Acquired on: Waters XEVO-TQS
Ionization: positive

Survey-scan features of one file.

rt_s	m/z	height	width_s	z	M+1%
380	360.362	2.8e6	85	-	-
380	360.618	2.6e6	25	-	-
380	140.713	2.6e6	25	-	-
380	138.792	2.5e6	19	-	-
380	124.387	2.4e6	19	-	-
380	140.457	2.0e6	41	-	-
383	422.136	4.4e6	146	-	-
383	360.490	3.5e6	102	-	-
383	121.826	3.5e6	106	-	-
383	421.624	3.3e6	133	-	-
383	360.234	3.2e6	181	-	-
383	395.378	3.2e6	175	-	-
383	158.383	3.0e6	32	-	-
383	136.296	2.8e6	16	-	-
383	196.028	2.5e6	19	-	-
383	159.984	2.5e6	54	-	-
383	156.783	2.4e6	73	-	-
383	135.719	2.3e6	25	-	-
383	423.096	2.2e6	41	-	-
383	421.560	2.0e6	41	-	-
383	359.914	1.9e6	73	-	-
383	208.128	1.7e6	22	-	-
386	394.994	4.6e6	44	-	-
386	394.930	4.1e6	143	-	-
386	395.314	3.6e6	128	-	-
386	157.103	3.3e6	92	-	-
386	122.211	3.2e6	28	-	-
386	156.719	3.0e6	22	-	-
386	223.172	3.0e6	38	-	-
386	156.847	3.0e6	73	-	-
386	98.074	2.9e6	70	-	-
386	134.055	2.8e6	35	-	-
386	394.674	2.8e6	106	-	-
386	156.911	2.7e6	92	-	-
386	337.124	2.7e6	102	-	-
386	97.753	2.5e6	60	-	-
386	297.946	2.5e6	41	-	-
386	122.275	2.4e6	19	-	-
386	336.740	2.4e6	57	-	-
386	139.113	2.3e6	41	-	-
386	337.188	2.2e6	85	-	-
386	146.923	2.0e6	28	-	-
386	298.074	2.0e6	54	-	-
386	139.433	1.8e6	16	-	-
386	332.963	1.8e6	16	-	-
386	208.192	1.6e6	35	-	-
389	422.264	6.0e6	38	-	-
389	122.018	4.7e6	22	-	-
389	97.945	4.2e6	63	-	-
389	124.323	4.2e6	25	-	-
389	394.738	3.6e6	102	-	-
389	122.082	3.6e6	25	-	-
389	156.975	3.5e6	111	-	-
389	119.842	3.4e6	150	-	-
389	157.039	3.4e6	89	-	-
389	140.905	3.3e6	70	-	-
389	140.841	3.0e6	32	-	-
389	336.996	2.9e6	32	-	-
389	121.954	2.8e6	106	-	-
389	337.060	2.8e6	44	-	-
389	121.762	2.8e6	44	-	-
389	360.554	2.3e6	22	-	-
389	138.985	2.3e6	41	-	-
389	279.381	2.3e6	112	-	-
389	184.632	2.2e6	54	-	-
389	160.112	2.2e6	16	-	-
389	105.180	2.0e6	16	-	-
389	104.860	1.6e6	32	-	-
392	395.186	4.9e6	41	-	-
392	360.170	3.2e6	238	-	-
392	166.450	2.8e6	47	-	-
392	119.714	2.6e6	112	-	-
392	141.610	2.6e6	54	-	-
392	139.049	2.4e6	38	-	-
392	201.342	2.3e6	22	-	-
396	184.888	3.0e6	63	-	-
396	223.044	2.8e6	96	-	-
399	179.062	7.6e6	19	-	-
399	179.190	7.2e6	16	-	-
399	178.998	7.1e6	13	-	-
399	178.614	6.5e6	13	-	-
399	178.742	6.3e6	13	-	-
399	179.318	5.1e6	13	-	-
399	161.841	4.3e6	16	-	-
399	161.905	4.2e6	16	-	-
399	217.027	3.9e6	19	-	-
399	395.250	3.7e6	162	-	-
399	162.033	3.5e6	16	-	-
399	161.969	3.4e6	13	-	-
399	217.091	3.3e6	19	-	-
399	214.850	3.0e6	44	-	-
399	180.471	3.0e6	16	-	-
399	219.011	3.0e6	25	-	-
399	217.155	2.8e6	41	-	-
399	182.584	2.7e6	52	-	-
399	215.170	2.7e6	32	-	-
399	178.550	2.7e6	13	-	-
399	218.947	2.5e6	25	-	-
399	161.649	2.4e6	16	-	-
402	216.835	3.3e6	38	-	-
402	184.824	3.2e6	44	-	-
402	162.161	2.8e6	19	-	-
402	214.914	2.6e6	22	-	-
405	98.009	3.4e6	96	-	-
405	209.344	2.2e6	41	-	-
405	348.007	2.1e6	32	-	-
411	205.375	3.8e6	68	-	-
411	359.978	2.6e6	117	-	-
411	225.093	2.1e6	42	-	-
411	195.900	2.1e6	25	-	-
414	222.980	2.9e6	93	-	-
414	119.650	2.7e6	73	-	-
414	200.509	2.4e6	80	-	-
418	345.958	5.3e6	13	-	-
418	345.830	4.9e6	19	-	-
418	345.702	4.5e6	13	-	-
418	141.610	2.7e6	25	-	-
418	333.027	2.6e6	32	-	-
418	208.128	2.6e6	22	-	-
418	394.610	2.5e6	106	-	-
418	134.183	2.4e6	44	-	-
418	143.978	2.3e6	19	-	-
418	97.689	2.3e6	96	-	-
418	336.932	2.2e6	51	-	-
418	336.868	2.0e6	25	-	-
421	345.894	5.7e6	13	-	-
421	346.150	4.0e6	16	-	-
421	208.064	2.9e6	90	-	-
421	159.792	2.7e6	38	-	-
421	164.465	2.7e6	36	-	-
421	185.977	1.9e6	39	-	-
421	297.946	1.8e6	22	-	-
424	155.310	3.2e6	109	-	-
424	120.226	2.9e6	106	-	-
424	223.108	2.8e6	35	-	-
424	183.544	2.7e6	28	-	-
424	143.722	2.4e6	28	-	-
424	143.850	2.2e6	32	-	-
424	141.545	2.1e6	32	-	-
424	120.290	2.1e6	68	-	-
424	298.010	1.9e6	22	-	-
424	196.156	1.8e6	38	-	-
424	347.943	1.6e6	22	-	-
427	205.311	5.8e6	68	-	-
427	119.970	3.7e6	124	-	-
427	321.824	2.4e6	49	-	-
427	144.106	2.4e6	80	-	-
427	225.029	2.3e6	23	-	-
427	205.439	2.2e6	41	-	-
427	104.860	1.7e6	16	-	-
427	195.836	1.5e6	38	-	-
430	119.265	7.6e6	20	-	-
430	119.073	7.2e6	13	-	-
430	119.201	7.1e6	16	-	-
430	118.945	6.8e6	26	-	-
430	119.329	6.8e6	23	-	-
430	119.137	6.5e6	16	-	-
430	118.881	5.2e6	25	-	-
430	118.753	5.1e6	19	-	-
430	118.689	3.6e6	39	-	-
430	119.906	3.1e6	68	-	-
430	199.485	2.6e6	51	-	-
430	222.724	2.5e6	68	-	-
430	207.872	2.4e6	87	-	-
430	207.936	2.4e6	93	-	-
430	347.879	2.2e6	25	-	-
430	298.138	2.1e6	25	-	-
430	201.982	2.0e6	19	-	-
433	120.098	3.5e6	74	-	-
433	181.559	3.3e6	115	-	-
433	207.744	3.2e6	25	-	-
433	119.778	3.1e6	121	-	-
433	120.034	3.0e6	96	-	-
433	139.433	2.7e6	26	-	-
433	222.852	2.6e6	60	-	-
433	222.916	2.5e6	57	-	-
433	332.707	2.4e6	16	-	-
433	422.456	2.2e6	68	-	-
433	202.174	1.9e6	23	-	-
433	104.732	1.5e6	36	-	-
437	222.660	3.1e6	68	-	-
437	183.608	2.7e6	71	-	-
437	121.634	1.8e6	22	-	-
437	360.618	1.8e6	17	-	-
437	185.913	1.7e6	30	-	-
440	395.058	4.3e6	128	-	-
440	394.866	4.2e6	131	-	-
440	395.442	4.0e6	99	-	-
440	304.028	3.7e6	147	-	-
444	202.302	1.5e6	26	-	-
454	122.275	2.1e6	26	-	-
454	178.806	2.0e6	20	-	-
457	394.802	3.9e6	99	-	-
457	360.362	2.9e6	109	-	-
457	304.604	2.5e6	68	-	-
457	175.093	2.3e6	19	-	-
457	179.190	1.8e6	33	-	-
457	98.266	1.8e6	36	-	-
460	395.122	4.2e6	124	-	-
460	160.240	2.9e6	28	-	-
460	304.988	2.1e6	33	-	-
460	195.900	1.9e6	22	-	-
463	200.253	6.4e6	41	-	-
463	200.637	3.5e6	83	-	-
463	119.009	3.5e6	38	-	-
463	166.450	2.7e6	19	-	-
463	207.808	2.7e6	93	-	-
463	333.155	2.4e6	33	-	-
463	333.283	2.3e6	22	-	-
466	180.471	3.9e6	38	-	-
466	98.074	3.0e6	28	-	-
466	178.870	2.4e6	19	-	-
466	222.852	2.1e6	13	-	-
469	199.357	7.0e6	32	-	-
469	209.088	6.7e6	32	-	-
469	201.022	6.6e6	32	-	-
469	207.232	6.5e6	32	-	-
469	208.896	5.9e6	32	-	-
469	199.933	5.5e6	32	-	-
469	206.527	4.5e6	35	-	-
469	208.576	4.2e6	28	-	-
469	200.317	3.7e6	38	-	-
469	120.162	3.3e6	143	-	-
469	159.920	3.1e6	49	-	-
469	118.817	3.1e6	28	-	-
469	98.138	3.0e6	38	-	-
469	201.278	3.0e6	109	-	-
469	196.092	3.0e6	25	-	-
469	168.371	3.0e6	28	-	-
469	141.033	2.8e6	35	-	-
469	362.858	2.4e6	19	-	-
469	305.308	2.0e6	63	-	-
469	144.555	2.0e6	33	-	-
473	199.869	7.8e6	35	-	-
473	199.997	5.9e6	35	-	-
473	199.805	5.6e6	32	-	-
473	200.061	5.5e6	38	-	-
473	200.894	5.0e6	38	-	-
473	201.086	4.9e6	38	-	-
473	201.150	4.5e6	41	-	-
473	199.677	4.3e6	35	-	-
473	159.728	3.6e6	25	-	-
473	200.573	3.5e6	35	-	-
473	207.360	3.4e6	80	-	-
473	185.144	3.2e6	41	-	-
473	141.161	3.2e6	143	-	-
473	121.890	2.9e6	137	-	-
473	208.128	2.7e6	25	-	-
473	141.545	2.6e6	35	-	-
473	167.410	2.6e6	44	-	-
473	360.426	2.5e6	108	-	-
473	140.905	2.5e6	64	-	-
473	202.174	2.4e6	28	-	-
473	195.836	2.4e6	38	-	-
473	338.917	2.3e6	19	-	-
473	196.156	2.2e6	25	-	-
473	144.042	2.1e6	32	-	-
473	158.832	1.9e6	44	-	-
476	263.120	7.7e6	19	-	-
476	206.847	7.6e6	35	-	-
476	155.118	7.4e6	32	-	-
476	141.802	7.1e6	22	-	-
476	200.189	6.2e6	32	-	-
476	154.862	6.1e6	38	-	-
476	262.672	5.9e6	19	-	-
476	155.054	5.7e6	35	-	-
476	199.741	5.4e6	38	-	-
476	286.999	5.3e6	22	-	-
476	167.154	5.1e6	44	-	-
476	154.606	4.5e6	38	-	-
476	141.097	4.3e6	32	-	-
476	159.984	4.2e6	28	-	-
476	141.610	4.1e6	35	-	-
476	158.383	3.8e6	61	-	-
476	126.180	3.7e6	19	-	-
476	183.288	3.4e6	44	-	-
476	160.176	3.4e6	32	-	-
476	183.544	3.3e6	19	-	-
476	159.856	3.3e6	74	-	-
476	206.463	3.1e6	25	-	-
476	202.046	3.1e6	19	-	-
476	278.613	3.0e6	109	-	-
476	360.106	2.8e6	210	-	-
476	288.920	2.7e6	13	-	-
476	167.346	2.6e6	57	-	-
476	125.988	2.6e6	32	-	-
476	141.225	2.6e6	109	-	-
476	125.924	2.6e6	28	-	-
476	333.027	2.5e6	76	-	-
476	369.068	2.5e6	28	-	-
476	288.599	2.4e6	25	-	-
476	282.006	2.2e6	25	-	-
476	360.874	2.0e6	70	-	-
479	262.864	7.8e6	19	-	-
479	262.992	7.7e6	19	-	-
479	142.122	7.4e6	19	-	-
479	167.026	7.4e6	35	-	-
479	166.706	7.3e6	32	-	-
479	246.988	7.2e6	9	-	-
479	262.544	7.1e6	16	-	-
479	208.960	7.0e6	35	-	-
479	142.186	6.9e6	28	-	-
479	262.736	6.9e6	28	-	-
479	200.125	6.8e6	38	-	-
479	184.120	6.6e6	25	-	-
479	184.184	6.6e6	22	-	-
479	183.992	6.6e6	19	-	-
479	183.928	6.6e6	25	-	-
479	166.834	6.6e6	38	-	-
479	262.608	6.5e6	25	-	-
479	263.184	6.5e6	38	-	-
479	262.800	6.5e6	22	-	-
479	184.056	6.5e6	25	-	-
479	263.248	6.3e6	25	-	-
479	246.924	6.3e6	13	-	-
479	263.056	6.3e6	22	-	-
479	141.738	6.3e6	25	-	-
479	167.090	6.2e6	38	-	-
479	183.736	6.1e6	22	-	-
479	166.898	5.9e6	35	-	-
479	183.800	5.7e6	28	-	-
479	141.994	5.6e6	47	-	-
479	184.312	5.5e6	25	-	-
479	123.555	5.5e6	32	-	-
479	183.864	5.5e6	25	-	-
479	166.386	5.4e6	32	-	-
479	166.642	5.4e6	32	-	-
479	184.248	5.4e6	41	-	-
479	166.578	5.3e6	19	-	-
479	126.052	5.2e6	22	-	-
479	142.250	5.1e6	32	-	-
479	141.674	5.1e6	32	-	-
479	182.904	5.0e6	28	-	-
479	125.092	4.9e6	47	-	-
479	286.807	4.8e6	16	-	-
479	124.387	4.8e6	25	-	-
479	344.998	4.7e6	38	-	-
479	286.679	4.7e6	16	-	-
479	124.900	4.7e6	32	-	-
479	167.282	4.6e6	57	-	-
479	160.048	4.5e6	68	-	-
479	286.935	4.5e6	16	-	-
479	164.529	4.4e6	28	-	-
479	262.480	4.3e6	19	-	-
479	184.952	4.3e6	44	-	-
479	160.112	4.2e6	38	-	-
479	126.116	4.2e6	16	-	-
479	183.608	4.2e6	32	-	-
479	247.308	4.1e6	9	-	-
479	124.771	4.0e6	28	-	-
479	287.063	4.0e6	22	-	-
479	125.796	4.0e6	19	-	-
479	344.934	4.0e6	13	-	-
479	124.835	3.9e6	28	-	-
479	184.888	3.9e6	22	-	-
479	263.312	3.9e6	25	-	-
479	286.743	3.8e6	13	-	-
479	125.156	3.8e6	32	-	-
479	182.840	3.7e6	54	-	-
479	184.760	3.7e6	58	-	-
479	288.984	3.5e6	19	-	-
479	125.028	3.5e6	38	-	-
479	142.314	3.5e6	32	-	-
479	125.220	3.4e6	35	-	-
479	287.191	3.4e6	19	-	-
479	125.860	3.4e6	25	-	-
479	124.707	3.4e6	25	-	-
479	184.824	3.4e6	32	-	-
479	205.375	3.3e6	28	-	-
479	360.618	3.3e6	66	-	-
479	199.549	3.3e6	35	-	-
479	185.208	3.3e6	68	-	-
479	185.016	3.2e6	22	-	-
479	288.728	3.2e6	22	-	-
479	208.512	3.1e6	32	-	-
479	184.376	3.1e6	13	-	-
479	124.643	3.0e6	16	-	-
479	182.712	3.0e6	25	-	-
479	360.682	3.0e6	51	-	-
479	140.713	2.9e6	87	-	-
479	202.110	2.9e6	68	-	-
479	359.978	2.9e6	13	-	-
479	360.554	2.8e6	118	-	-
479	368.620	2.6e6	22	-	-
479	185.080	2.6e6	38	-	-
479	361.130	2.5e6	60	-	-
479	338.981	2.4e6	22	-	-
479	208.000	2.3e6	38	-	-
479	281.878	2.2e6	13	-	-
479	126.244	2.1e6	32	-	-
482	124.964	3.1e6	25	-	-
485	361.066	3.6e6	16	-	-
485	360.938	3.1e6	51	-	-
492	360.298	3.1e6	166	-	-
492	194.171	2.5e6	19	-	-
492	303.772	1.4e6	16	-	-
495	246.988	7.8e6	13	-	-
495	247.052	7.8e6	13	-	-
495	328.866	7.7e6	25	-	-
495	246.860	7.6e6	13	-	-
